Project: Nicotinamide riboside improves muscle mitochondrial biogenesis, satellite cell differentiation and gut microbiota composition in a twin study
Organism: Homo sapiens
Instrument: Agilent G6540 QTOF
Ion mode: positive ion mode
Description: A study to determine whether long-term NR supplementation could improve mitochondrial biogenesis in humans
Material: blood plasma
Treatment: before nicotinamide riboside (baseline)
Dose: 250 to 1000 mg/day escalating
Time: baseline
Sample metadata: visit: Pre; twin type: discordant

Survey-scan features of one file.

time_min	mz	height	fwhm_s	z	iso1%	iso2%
0.82	114.055	1.1e3	32	-	-	-
0.82	425.366	1.0e3	16	-	-	-
0.82	430.296	9.9e2	3	-	-	-
0.82	266.222	9.1e2	9	-	-	-
0.82	257.177	6.8e2	3	-	-	-
0.82	186.185	6.4e2	6	-	-	-
0.82	243.207	6.1e2	7	-	-	-
0.82	312.159	5.9e2	4	-	-	-
0.82	257.222	5.5e2	4	-	-	-
0.82	440.380	5.4e2	20	-	-	-
0.82	234.221	5.4e2	8	-	-	-
0.82	178.159	5.4e2	10	-	-	-
0.82	309.295	5.1e2	7	-	-	-
0.82	454.376	4.7e2	16	-	-	-
0.83	386.291	1.1e3	2	-	-	-
0.83	319.129	1.1e3	6	-	-	-
0.83	282.279	8.9e2	18	-	-	-
0.83	391.285	8.3e2	17	-	-	-
0.83	716.347	8.1e2	4	-	-	-
0.83	144.101	4.7e2	5	-	-	-
0.84	633.255	1.8e3	6	1	41	-
0.84	301.118	1.3e3	15	-	-	-
0.84	682.364	1.2e3	4	1	47	-
0.84	490.352	9.7e2	5	-	-	-
0.84	128.071	8.9e2	4	-	-	-
0.84	381.340	7.6e2	13	-	-	-
0.84	175.096	5.3e2	7	-	-	-
0.84	346.134	5.3e2	4	-	-	-
0.84	117.102	3.9e2	7	-	-	-
0.85	399.359	1.3e3	4	-	-	-
0.85	537.535	1.1e3	19	-	-	-
0.85	249.134	1.1e3	3	-	-	-
0.85	428.336	1.1e3	17	-	-	-
0.85	226.184	8.5e2	6	-	-	-
0.85	844.528	6.5e2	5	-	-	-
0.85	240.144	6.2e2	4	-	-	-
0.85	309.300	4.7e2	4	-	-	-
0.85	213.144	4.6e2	6	-	-	-
0.86	226.160	1.6e3	21	-	-	-
0.86	212.144	1.5e3	15	-	-	-
0.86	333.300	9.3e2	38	-	-	-
0.86	1382.822	8.9e2	4	1	64	77
0.86	466.351	8.3e2	4	-	-	-
0.86	717.523	8.2e2	4	-	-	-
0.86	344.229	5.6e2	7	-	-	-
0.86	394.316	4.4e2	12	-	-	-
0.86	496.341	4.3e2	2	-	-	-
0.87	1358.826	1.6e3	3	1	75	90
0.87	227.175	1.6e3	9	-	-	-
0.87	384.273	8.3e2	5	-	-	-
0.87	428.382	7.9e2	13	-	-	-
0.87	175.053	7.5e2	3	-	-	-
0.87	316.319	7.0e2	9	-	-	-
0.87	1386.856	6.9e2	3	-	-	-
0.87	199.181	5.7e2	10	-	-	-
0.87	326.217	5.7e2	4	-	-	-
0.87	396.357	5.0e2	9	-	-	-
0.87	90.935	4.9e2	5	-	-	-
0.87	300.291	3.8e2	6	-	-	-
0.88	138.092	1.8e3	3	-	-	-
0.88	105.954	1.6e3	18	-	-	-
0.88	102.091	1.0e3	2	-	-	-
0.88	444.365	1.0e3	4	-	-	-
0.88	462.323	7.3e2	10	-	-	-
0.88	239.152	6.3e2	5	-	-	-
0.88	438.323	6.2e2	4	-	-	-
0.88	172.170	4.2e2	7	-	-	-
0.89	435.235	2.1e3	4	-	-	-
0.89	346.222	1.8e3	3	-	-	-
0.89	160.098	1.8e3	4	-	-	-
0.89	227.155	8.4e2	3	-	-	-
0.89	199.125	8.4e2	5	-	-	-
0.89	195.147	7.6e2	7	-	-	-
0.89	277.200	6.0e2	5	-	-	-
0.89	262.254	5.7e2	17	-	-	-
0.89	708.498	5.2e2	5	-	-	-
0.89	280.238	5.2e2	7	-	-	-
0.89	170.129	4.8e2	9	-	-	-
0.91	139.123	1.7e3	11	-	-	-
0.91	444.311	1.6e3	3	-	-	-
0.91	336.217	1.4e3	4	-	-	-
0.91	749.520	1.2e3	2	-	-	-
0.91	440.340	1.1e3	3	-	-	-
0.91	356.245	8.8e2	3	-	-	-
0.91	412.285	8.3e2	2	-	-	-
0.91	172.098	7.2e2	5	-	-	-
0.91	600.256	6.6e2	4	-	-	-
0.91	825.684	5.8e2	5	-	-	-
0.91	828.704	5.3e2	6	-	-	-
0.91	251.183	4.9e2	6	-	-	-
0.91	174.127	4.5e2	5	-	-	-
0.92	805.620	2.3e3	5	-	-	-
0.92	192.138	2.0e3	12	-	-	-
0.92	384.348	1.9e3	16	-	-	-
0.92	470.288	1.7e3	3	-	-	-
0.92	169.035	1.7e3	3	-	-	-
0.92	833.651	1.5e3	5	-	-	-
0.92	486.263	1.4e3	2	-	-	-
0.92	770.600	1.3e3	6	-	-	-
0.92	803.606	1.1e3	7	-	-	-
0.92	301.218	1.0e3	4	-	-	-
0.92	835.663	9.4e2	6	-	-	-
0.92	409.372	8.2e2	24	-	-	-
0.92	755.359	7.6e2	4	-	-	-
0.92	820.617	7.0e2	4	-	-	-
0.92	372.274	6.8e2	12	-	-	-
0.92	185.128	6.3e2	7	-	-	-
0.92	849.624	5.7e2	4	-	-	-
0.92	137.113	5.5e2	16	-	-	-
0.92	538.539	5.2e2	15	-	-	-
0.92	136.050	4.5e2	10	-	-	-
0.93	416.339	2.2e3	4	-	-	-
0.93	129.102	1.6e3	7	-	-	-
0.93	453.346	1.6e3	4	-	-	-
0.93	923.012	1.1e3	17	-	-	-
0.93	182.082	8.6e2	4	-	-	-
0.93	181.134	8.3e2	10	-	-	-
0.93	237.232	8.3e2	16	-	-	-
0.93	319.283	6.3e2	18	-	-	-
0.93	831.635	5.4e2	6	-	-	-
0.93	821.632	4.9e2	4	-	-	-
0.93	315.135	4.9e2	2	-	-	-
0.93	166.086	4.3e2	4	-	-	-
0.94	184.070	1.7e3	2	-	-	-
0.94	771.634	1.7e3	5	-	-	-
0.94	453.342	1.2e3	7	1	32	-
0.94	773.647	9.1e2	7	-	-	-
0.94	707.592	8.9e2	11	-	-	-
0.94	257.223	7.2e2	7	-	-	-
0.94	321.218	6.8e2	4	-	-	-
0.94	128.070	6.8e2	4	-	-	-
0.94	216.196	5.4e2	5	-	-	-
0.94	778.591	5.3e2	7	-	-	-
0.94	325.204	4.9e2	7	-	-	-
0.95	781.619	2.2e3	5	-	-	-
0.95	779.604	1.2e3	6	-	-	-
0.95	453.397	1.0e3	44	-	-	-
0.95	466.245	1.0e3	2	-	-	-
0.95	251.128	9.7e2	3	-	-	-
0.95	496.172	8.1e2	4	-	-	-
0.95	243.134	7.1e2	4	-	-	-
0.95	251.152	5.3e2	7	-	-	-
0.95	119.089	4.2e2	7	-	-	-
0.96	412.306	1.8e3	4	-	-	-
0.96	801.671	8.8e2	4	1	60	-
0.96	358.094	6.4e2	7	-	-	-
0.96	340.354	6.3e2	7	-	-	-
0.96	298.184	5.8e2	4	-	-	-
0.96	166.121	5.0e2	3	-	-	-
0.97	745.615	1.5e3	5	1	44	-
0.97	145.985	8.7e2	18	-	-	-
0.97	356.242	6.4e2	5	-	-	-
0.97	347.315	5.2e2	12	-	-	-
0.97	672.525	5.2e2	10	-	-	-
0.97	59.060	5.0e2	10	-	-	-
0.97	155.117	5.0e2	11	-	-	-
0.97	366.373	4.9e2	9	-	-	-
0.97	790.579	4.7e2	4	-	-	-
0.97	133.077	4.7e2	4	-	-	-
0.97	533.443	4.5e2	3	-	-	-
0.97	429.340	4.3e2	10	-	-	-
0.97	547.401	4.1e2	7	-	-	-
0.97	462.319	4.0e2	6	-	-	-
0.97	115.089	3.8e2	13	-	-	-
0.98	308.295	1.8e3	16	-	-	-
0.98	342.184	1.6e3	4	2	40	-
0.98	753.589	1.4e3	4	1	48	-
0.98	336.319	1.2e3	5	-	-	-
0.98	678.562	1.2e3	5	-	-	-
0.98	157.136	9.4e2	13	-	-	-
0.98	451.165	7.9e2	5	-	-	-
0.98	312.157	7.3e2	10	-	-	-
0.98	364.143	7.3e2	13	-	-	-
0.98	195.149	7.2e2	8	-	-	-
0.98	565.568	7.0e2	17	1	53	-
0.98	242.221	6.9e2	21	-	-	-
0.98	365.346	6.9e2	14	-	-	-
0.98	774.600	5.9e2	4	-	-	-
0.98	665.460	5.1e2	22	-	-	-
0.98	334.304	5.0e2	12	-	-	-
0.98	749.554	4.7e2	4	-	-	-
0.98	294.210	4.1e2	4	-	-	-
0.98	498.400	4.0e2	11	-	-	-
0.99	751.573	1.9e3	4	1	31	-
0.99	330.229	9.6e2	3	-	-	-
0.99	746.566	5.4e2	8	-	-	-
0.99	90.935	5.4e2	6	-	-	-
0.99	123.093	4.9e2	6	-	-	-
0.99	426.361	4.8e2	13	-	-	-
0.99	198.157	4.7e2	4	-	-	-
0.99	267.224	4.2e2	4	-	-	-
1.00	743.604	1.7e3	4	-	-	-
1.00	311.313	1.1e3	36	-	-	-
1.00	796.605	9.4e2	6	-	-	-
1.00	162.126	8.1e2	9	-	-	-
1.00	410.289	7.3e2	4	-	-	-
1.00	385.350	5.3e2	14	-	-	-
1.00	168.124	4.9e2	2	-	-	-
1.01	240.232	9.2e2	3	-	-	-
1.01	331.237	9.1e2	3	-	-	-
1.01	100.111	8.5e2	2	-	-	-
1.01	227.175	8.3e2	5	-	-	-
1.01	308.186	7.1e2	6	-	-	-
1.01	649.527	5.3e2	4	-	-	-
1.01	713.562	5.1e2	6	-	-	-
1.01	224.129	5.0e2	6	-	-	-
1.02	590.452	6.5e2	4	-	-	-
1.02	244.263	6.3e2	6	-	-	-
1.02	309.297	5.3e2	5	-	-	-
1.02	803.494	3.9e2	5	-	-	-
1.03	741.530	2.2e3	7	1	56	25
1.03	1432.158	9.9e2	4	-	-	-
1.03	724.543	9.2e2	8	-	-	-
1.03	1431.145	5.5e2	3	-	-	-
1.03	1434.166	4.8e2	3	-	-	-
1.03	1409.146	4.4e2	3	-	-	-
1.03	408.331	3.8e2	9	-	-	-
1.04	266.226	4.9e2	5	-	-	-
1.04	1485.133	3.9e2	3	1	101	-
1.04	185.168	3.8e2	7	-	-	-
1.05	699.544	2.0e3	7	1	47	-
1.05	274.201	1.6e3	4	-	-	-
1.05	739.516	1.2e3	6	1	47	-
1.05	1402.109	7.9e2	4	1	94	-
1.05	792.459	6.3e2	5	1	70	-
1.05	779.537	6.2e2	3	-	-	-
1.05	1392.124	5.3e2	4	1	76	-
1.05	573.849	4.8e2	7	-	-	-
1.05	790.455	4.1e2	5	-	-	-
1.06	227.129	2.0e3	3	-	-	-
1.06	180.066	1.0e3	3	-	-	-
1.06	125.000	7.9e2	7	-	-	-
1.06	1461.141	5.8e2	6	-	-	-
1.06	410.346	5.1e2	17	-	-	-
1.06	157.170	4.6e2	9	-	-	-
1.06	803.662	4.1e2	8	-	-	-
1.07	723.540	1.9e3	8	-	-	-
1.07	418.207	1.7e3	3	-	-	-
1.07	1379.110	8.9e2	4	1	62	-
1.07	1376.095	8.6e2	4	1	92	-
1.07	394.208	8.5e2	4	-	-	-
1.07	356.191	8.5e2	6	-	-	-
1.07	707.491	8.3e2	21	-	-	-
1.07	381.339	7.8e2	10	-	-	-
1.07	802.491	5.6e2	4	-	-	-
1.07	800.475	4.6e2	5	-	-	-
1.07	181.169	4.2e2	13	-	-	-
1.07	440.355	4.2e2	7	-	-	-
1.08	113.108	8.3e2	4	-	-	-
1.08	494.292	7.6e2	4	-	-	-
1.08	836.607	5.7e2	5	1	54	-
1.08	828.433	5.4e2	7	1	45	69
1.09	697.524	1.3e3	5	1	30	-
1.09	248.169	9.8e2	3	-	-	-
1.09	562.424	7.4e2	6	-	-	-
1.09	713.499	6.6e2	5	1	58	-
1.09	142.097	5.4e2	27	-	-	-
1.09	364.307	5.2e2	15	-	-	-
1.09	408.325	5.2e2	6	-	-	-
1.09	829.678	4.6e2	7	-	-	-
1.09	698.528	4.1e2	5	-	-	-
1.10	659.513	8.1e2	6	-	-	-
1.10	322.285	7.5e2	16	-	-	-
1.10	199.129	6.8e2	6	-	-	-
1.10	285.298	6.7e2	9	-	-	-
1.10	133.077	5.1e2	24	-	-	-
1.10	64.015	4.9e2	15	-	-	-
1.10	271.202	4.7e2	5	-	-	-
1.11	377.186	1.0e3	4	-	-	-
1.11	226.181	7.9e2	7	-	-	-
1.11	398.373	7.9e2	16	-	-	-
1.11	481.360	7.9e2	4	-	-	-
1.11	679.513	7.6e2	11	-	-	-
1.11	695.507	6.1e2	5	-	-	-
1.11	601.469	5.6e2	32	-	-	-
1.11	168.123	5.0e2	3	-	-	-
1.11	565.564	5.0e2	11	-	-	-
1.11	184.142	4.0e2	2	-	-	-
1.11	243.135	3.9e2	3	-	-	-
1.12	899.636	1.9e3	4	1	88	33
1.12	439.382	1.6e3	43	-	-	-
1.12	330.227	9.6e2	5	-	-	-
1.12	566.426	9.6e2	4	-	-	-
1.12	227.156	7.5e2	6	-	-	-
1.12	90.935	7.4e2	3	-	-	-
1.12	123.099	4.8e2	8	-	-	-
1.12	671.507	4.6e2	3	-	-	-
1.12	484.399	4.5e2	5	-	-	-
1.13	512.416	2.1e3	156	-	-	-
1.13	358.260	2.0e3	3	-	-	-
1.13	316.321	7.2e2	13	-	-	-
1.13	234.221	6.9e2	7	-	-	-
1.13	716.568	5.2e2	5	-	-	-
1.13	306.275	3.8e2	4	-	-	-
1.13	534.394	3.8e2	4	-	-	-
1.14	266.222	7.5e2	4	-	-	-
1.14	143.121	7.4e2	9	-	-	-
1.14	243.133	5.7e2	4	-	-	-
1.14	185.091	4.6e2	2	-	-	-
1.14	141.103	4.5e2	6	-	-	-
1.14	178.159	4.2e2	15	-	-	-
1.14	334.307	4.0e2	9	-	-	-
1.15	633.495	6.7e2	5	-	-	-
1.16	174.149	9.9e2	4	-	-	-
1.16	634.488	5.5e2	4	-	-	-
1.16	708.497	5.3e2	14	-	-	-
1.16	300.203	5.1e2	16	-	-	-
1.16	213.146	4.7e2	6	-	-	-
1.16	385.349	4.6e2	6	-	-	-
1.16	341.132	4.2e2	7	-	-	-
1.16	309.299	4.1e2	4	-	-	-
1.17	626.301	1.1e3	4	-	-	-
1.17	122.081	8.1e2	7	-	-	-
1.17	351.330	7.4e2	18	-	-	-
1.17	203.063	7.0e2	10	-	-	-
1.17	195.148	6.0e2	19	-	-	-
1.17	585.373	5.7e2	2	-	-	-
1.17	243.206	5.4e2	11	-	-	-
1.17	319.285	4.6e2	7	-	-	-
1.17	153.137	4.3e2	7	-	-	-
1.17	422.349	4.2e2	22	-	-	-
1.18	302.196	1.2e3	3	-	-	-
1.18	336.317	1.2e3	19	-	-	-
1.18	608.463	1.0e3	5	-	-	-
1.18	199.131	9.4e2	13	-	-	-
1.18	346.258	8.0e2	6	-	-	-
1.18	590.321	7.3e2	2	-	-	-
1.18	239.148	7.2e2	9	-	-	-
1.18	131.162	6.7e2	14	-	-	-
1.18	365.346	6.6e2	11	-	-	-
1.18	429.337	4.4e2	6	-	-	-
1.19	151.096	2.3e3	17	-	-	-
1.19	105.954	1.2e3	17	-	-	-
1.19	100.112	5.4e2	7	-	-	-
1.19	606.290	5.1e2	4	-	-	-
1.20	619.481	2.0e3	4	1	42	-
1.20	676.285	2.0e3	3	1	44	-
1.20	566.322	1.4e3	5	-	-	-
1.20	536.371	1.2e3	3	-	-	-
1.20	538.388	1.1e3	3	-	-	-
1.20	226.179	1.1e3	10	-	-	-
1.20	337.142	1.1e3	7	-	-	-
1.20	557.445	7.3e2	35	-	-	-
1.20	582.293	7.3e2	4	-	-	-
1.20	428.382	6.3e2	12	-	-	-
1.20	340.349	5.4e2	13	-	-	-
1.20	688.520	5.2e2	9	-	-	-
1.20	237.232	4.5e2	10	-	-	-
1.21	606.450	1.6e3	3	1	38	-
1.21	395.356	1.3e3	38	-	-	-
1.21	613.257	8.8e2	4	-	-	-
1.21	208.168	5.3e2	9	-	-	-
1.21	402.283	4.9e2	3	-	-	-
1.21	1087.676	4.6e2	2	-	-	-
1.21	155.118	4.5e2	10	-	-	-
1.21	1090.686	4.3e2	2	-	-	-
1.21	262.251	4.1e2	9	-	-	-
1.22	562.327	1.6e3	4	1	47	-
1.22	195.185	6.4e2	21	-	-	-
1.22	287.203	5.5e2	6	-	-	-
1.23	1003.708	2.3e3	3	1	53	-
1.23	1066.695	1.3e3	3	-	-	-
1.23	580.435	1.2e3	6	1	35	-
1.23	312.326	1.1e3	18	-	-	-
1.23	595.348	8.8e2	6	-	-	-
1.23	538.539	6.3e2	10	-	-	-
1.23	266.223	6.3e2	9	-	-	-
1.23	1023.678	5.8e2	2	-	-	-
1.23	462.319	5.2e2	10	-	-	-
1.23	498.407	4.8e2	4	-	-	-
1.23	325.200	4.3e2	10	-	-	-
1.23	1281.931	4.0e2	9	-	-	-
1.24	644.494	8.1e2	6	-	-	-
1.24	229.198	7.9e2	10	-	-	-
1.24	109.076	5.8e2	18	-	-	-
1.24	672.524	5.7e2	34	-	-	-
1.24	214.182	5.3e2	7	-	-	-
1.24	621.275	5.2e2	3	1	64	-
1.24	732.343	4.8e2	4	-	-	-
1.25	560.312	2.3e3	4	1	27	-
1.25	227.175	1.8e3	5	-	-	-
1.25	504.345	1.2e3	4	1	31	-
1.25	591.321	9.2e2	6	1	53	-
1.25	193.142	6.5e2	11	-	-	-
1.25	721.583	5.5e2	4	-	-	-
1.25	352.323	4.0e2	10	-	-	-
1.26	578.418	2.1e3	4	1	33	-
1.26	593.334	1.9e3	4	1	45	-
1.26	999.678	1.4e3	3	1	52	-
1.26	600.468	1.2e3	56	-	-	-
1.26	276.196	8.9e2	16	-	-	-
1.26	243.136	7.5e2	10	-	-	-
1.26	347.316	5.0e2	13	-	-	-
1.26	585.474	4.4e2	26	-	-	-
1.27	717.555	1.2e3	6	-	-	-
1.27	719.569	1.1e3	7	-	-	-
1.27	598.384	7.4e2	4	-	-	-
1.27	532.438	6.0e2	12	-	-	-
1.27	598.314	5.9e2	3	-	-	-
1.27	440.384	4.6e2	11	-	-	-
